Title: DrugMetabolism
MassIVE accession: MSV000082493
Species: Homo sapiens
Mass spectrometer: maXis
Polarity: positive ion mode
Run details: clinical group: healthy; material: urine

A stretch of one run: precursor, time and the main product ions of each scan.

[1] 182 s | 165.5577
strong (>30%): 100.058 125.055 126.062 148.072
medium (5-30%): 105.030 125.984 134.168 139.063 144.045 158.025

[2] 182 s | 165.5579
strong (>30%): 84.958 100.068 125.058 125.985 126.065 137.069 147.041 148.072
medium (5-30%): 104.028 155.060

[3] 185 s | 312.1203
strong (>30%): 85.025 310.201 312.120
medium (5-30%): 121.101 167.107 251.128 253.137
weak (<5%): 123.115 149.095 275.130

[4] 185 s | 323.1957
strong (>30%): 323.197
medium (5-30%): 213.129 227.143
weak (<5%): 123.079 162.137 251.049 263.123 267.998 283.166 287.222

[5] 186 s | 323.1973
strong (>30%): 323.197
medium (5-30%): 85.027 121.096 171.080 213.123 218.959 300.912 310.100 321.241
weak (<5%): 177.056

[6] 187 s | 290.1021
strong (>30%): 201.054
medium (5-30%): 202.058 288.197
weak (<5%): 85.025 115.051 143.044 171.044 215.143 271.190 290.101

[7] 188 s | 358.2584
strong (>30%): 358.258
medium (5-30%): 81.066 121.095 131.086 161.133 163.077 199.027 235.166 289.188 339.219

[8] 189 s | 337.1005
strong (>30%): 337.104
weak (<5%): 97.025 157.051 165.094 207.005 252.886 256.150 265.953 277.141 291.111

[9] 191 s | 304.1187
strong (>30%): 201.053
medium (5-30%): 115.049 159.045 194.928 202.056 227.121 269.011 281.048 302.237 304.116

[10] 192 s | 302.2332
strong (>30%): 85.025 302.235
medium (5-30%): 243.159 244.168 300.214
weak (<5%): 113.129 171.040 180.043 194.951 201.059

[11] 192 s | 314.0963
strong (>30%): 149.059 314.096
medium (5-30%): 81.069 124.073 136.073 152.076 175.146 179.027 266.093 312.218

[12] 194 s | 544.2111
strong (>30%): 298.117 314.151 544.210
medium (5-30%): 283.094 313.147 315.158 351.248 367.211 373.234 482.129
